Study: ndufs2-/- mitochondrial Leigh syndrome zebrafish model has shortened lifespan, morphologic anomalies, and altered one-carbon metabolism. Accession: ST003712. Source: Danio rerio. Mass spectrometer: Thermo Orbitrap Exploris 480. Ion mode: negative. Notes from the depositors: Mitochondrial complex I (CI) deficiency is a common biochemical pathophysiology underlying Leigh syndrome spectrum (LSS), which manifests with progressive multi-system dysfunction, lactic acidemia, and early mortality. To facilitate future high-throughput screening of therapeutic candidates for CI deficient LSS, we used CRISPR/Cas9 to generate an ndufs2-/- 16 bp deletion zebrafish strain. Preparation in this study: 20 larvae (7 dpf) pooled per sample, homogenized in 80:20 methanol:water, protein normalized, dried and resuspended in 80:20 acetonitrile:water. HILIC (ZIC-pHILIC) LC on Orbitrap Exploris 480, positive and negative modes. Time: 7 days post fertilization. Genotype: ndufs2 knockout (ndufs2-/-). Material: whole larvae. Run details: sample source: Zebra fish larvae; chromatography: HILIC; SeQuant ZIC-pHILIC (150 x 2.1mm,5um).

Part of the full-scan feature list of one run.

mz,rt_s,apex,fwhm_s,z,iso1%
380.991,625,3.3e5,7,-,-
288.950,625,3.2e5,12,-,-
330.893,625,2.3e5,12,-,-
254.014,625,2.0e5,10,-,-
254.011,625,1.9e5,12,-,-
253.915,625,1.8e5,10,-,-
180.982,627,7.8e5,20,-,-
272.884,627,6.8e5,11,-,-
271.058,627,5.2e5,10,-,-
348.903,627,3.8e5,7,-,-
504.944,627,3.6e5,6,-,-
214.969,627,2.5e5,10,-,-
174.947,627,2.2e5,17,-,-
210.973,627,1.9e5,13,-,-
546.152,627,1.8e5,14,-,-
149.010,628,7.6e5,14,-,-
291.084,628,6.2e5,11,1,13
435.126,628,5.1e5,9,1,16
275.018,628,4.5e5,13,-,-
457.051,628,2.3e5,7,-,-
122.025,628,1.7e5,9,-,-
194.906,630,2.2e6,10,-,-
322.930,630,1.4e6,7,1,10
210.008,630,3.1e5,13,-,-
195.906,630,2.9e5,11,-,-
196.895,630,2.8e5,10,-,-
250.999,630,2.5e5,10,-,-
277.014,630,2.5e5,11,-,-
274.464,630,2.0e5,11,-,-
234.914,630,1.4e5,7,-,-
334.958,631,1.6e6,6,-,-
226.942,631,1.1e6,7,-,-
266.901,631,7.9e5,10,-,-
176.927,631,3.9e5,10,-,-
283.014,631,3.5e5,9,-,-
156.937,631,3.5e5,7,-,-
148.965,631,3.5e5,9,-,-
246.062,631,3.0e5,10,-,-
394.925,631,2.8e5,6,-,-
187.025,631,2.8e5,14,-,-
602.899,631,2.4e5,11,-,-
282.473,631,2.1e5,13,-,-
245.953,631,1.7e5,7,-,-
400.908,631,1.7e5,7,-,-
257.240,631,1.5e5,10,-,-
493.947,633,8.8e5,10,2,31
520.918,633,7.6e5,11,1,11
586.935,633,7.3e5,13,1,17
442.018,633,4.6e5,16,-,-
526.914,633,4.0e5,10,-,-
542.929,633,2.5e5,10,-,-
211.003,633,2.1e5,6,-,-
580.930,633,2.1e5,11,-,-
475.169,633,1.8e5,16,-,-
483.959,633,1.6e5,10,-,-
542.888,633,1.4e5,9,-,-
505.461,633,1.4e5,13,-,-
402.996,634,2.0e6,11,1,10
504.944,634,1.6e6,11,1,10
504.932,634,1.1e6,11,1,12
173.009,634,5.4e5,6,-,-
252.961,634,5.0e5,11,-,-
252.462,634,3.8e5,10,2,39
359.003,634,3.4e5,9,-,-
624.891,634,2.7e5,11,-,-
526.926,634,2.7e5,13,-,-
282.475,634,2.6e5,10,2,56
240.978,634,1.9e5,13,-,-
230.983,634,1.9e5,14,-,-
273.965,634,1.9e5,13,-,-
512.925,634,1.4e5,10,-,-
273.465,635,1.2e6,13,-,-
602.909,635,5.6e5,13,-,-
282.972,635,3.5e5,13,-,-
542.900,635,2.6e5,11,-,-
392.904,635,1.8e5,13,-,-
640.866,635,1.4e5,11,-,-
298.248,637,1.5e5,9,-,-
372.971,638,2.2e6,16,1,8
112.052,638,1.9e6,24,-,-
88.041,638,1.1e6,34,-,-
246.992,638,3.8e5,23,-,-
450.949,638,2.7e5,13,-,-
252.464,638,2.5e5,7,-,-
174.993,638,1.7e5,27,-,-
122.025,638,1.7e5,14,-,-
96.970,640,1.8e6,11,-,-
169.000,640,1.5e6,6,1,18
129.020,640,1.4e6,6,-,-
130.088,640,1.3e6,10,-,-
116.072,640,9.9e5,27,-,-
118.051,640,7.6e5,112,-,-
371.975,640,7.2e5,10,-,-
94.981,640,4.4e5,79,-,-
373.971,640,2.6e5,14,-,-
184.955,640,2.6e5,10,-,-
696.959,640,2.3e5,10,-,-
85.030,641,7.7e5,7,-,-
372.040,641,3.7e5,6,-,-
202.027,641,3.5e5,27,-,-
310.979,641,2.8e5,17,-,-
267.234,641,1.9e5,13,-,-
493.455,641,1.5e5,14,2,52
291.054,641,1.5e5,17,-,-
250.987,641,1.5e5,16,-,-
288.988,641,1.5e5,11,-,-
155.002,643,1.2e6,19,-,-
293.998,643,1.1e6,16,1,10
87.009,643,9.7e5,11,-,-
217.004,643,9.5e5,27,1,10
147.030,643,4.4e5,14,-,-
405.017,643,3.5e5,9,-,-
154.966,643,3.4e5,10,-,-
363.035,643,3.2e5,11,-,-
217.017,643,3.2e5,10,-,-
281.981,643,3.1e5,10,2,53
274.012,643,3.0e5,13,-,-
695.975,643,2.6e5,11,1,24
310.967,643,2.5e5,19,-,-
290.946,643,2.1e5,13,-,-
226.777,643,1.5e5,21,-,-
402.012,644,7.1e5,11,1,15
184.011,644,7.0e5,27,-,-
503.960,644,6.3e5,13,1,9
251.470,644,5.7e5,13,-,-
213.002,644,5.0e5,16,-,-
272.973,644,4.6e5,13,2,22
405.029,644,3.5e5,10,-,-
585.951,644,3.5e5,13,1,23
281.983,644,3.2e5,9,2,51
426.999,644,2.1e5,9,-,-
228.976,644,2.0e5,13,-,-
232.989,644,1.8e5,13,-,-
186.008,644,1.4e5,24,-,-
282.480,645,4.7e5,13,2,26
519.934,645,3.2e5,14,-,-
503.948,645,2.1e5,13,-,-
782.042,645,1.8e5,14,-,-
273.972,645,1.8e5,6,-,-
601.925,647,2.5e5,13,-,-
303.459,647,1.9e5,11,-,-
283.268,647,1.8e5,13,-,-
85.030,648,2.1e6,9,1,4
371.539,648,1.9e6,14,2,30
338.989,648,7.0e5,7,-,-
766.068,648,4.3e5,11,1,25
386.034,650,4.9e5,13,1,14
262.057,650,4.2e5,11,-,-
329.031,650,3.0e5,253,-,-
525.942,650,1.5e5,13,-,-
506.993,650,1.4e5,47,-,-
535.086,651,1.5e6,16,2,39
156.991,651,8.1e5,95,-,-
179.015,651,7.8e5,56,-,-
166.055,651,2.2e5,253,-,-
189.041,653,2.2e5,14,-,-
201.136,654,2.6e5,19,-,-
360.971,655,4.0e5,13,-,-
128.036,657,2.1e6,54,-,-
130.088,657,1.3e6,23,-,-
205.036,657,1.1e6,10,-,-
217.036,657,4.4e5,11,-,-
134.047,657,3.3e5,6,-,-
376.945,657,1.7e5,11,-,-
244.047,657,1.7e5,16,-,-
157.015,658,7.9e5,10,-,-
122.025,658,1.4e5,11,-,-
272.884,660,1.3e6,6,-,-
232.925,660,2.1e5,10,-,-
239.872,660,1.9e5,7,-,-
159.894,661,1.5e5,17,-,-
155.002,663,1.2e6,9,-,-
208.935,663,4.9e5,13,-,-
235.954,663,1.5e5,10,-,-
179.015,664,9.5e5,19,-,-
240.871,664,7.0e5,16,-,-
238.871,664,5.3e5,12,-,-
237.872,664,4.1e5,16,-,-
234.873,664,3.7e5,14,-,-
242.873,664,2.9e5,12,-,-
236.871,664,2.4e5,16,-,-
160.893,664,1.6e5,17,-,-
271.058,664,1.5e5,9,-,-
251.024,667,9.4e5,10,1,9
162.894,667,3.1e5,17,-,-
369.000,667,2.3e5,12,-,-
345.058,668,2.4e5,16,-,-
130.088,670,9.5e5,6,-,-
625.957,670,5.3e5,17,-,-
271.974,670,2.7e5,16,2,51
647.939,670,2.4e5,17,-,-
372.971,671,1.4e6,11,1,4
161.046,671,6.2e5,14,-,-
134.895,671,5.0e5,20,-,-
641.931,671,4.8e5,16,1,26
187.025,671,3.8e5,11,-,-
134.048,671,3.3e5,16,-,-
154.999,671,2.8e5,14,-,-
522.982,671,2.8e5,14,-,-
371.975,671,2.7e5,14,-,-
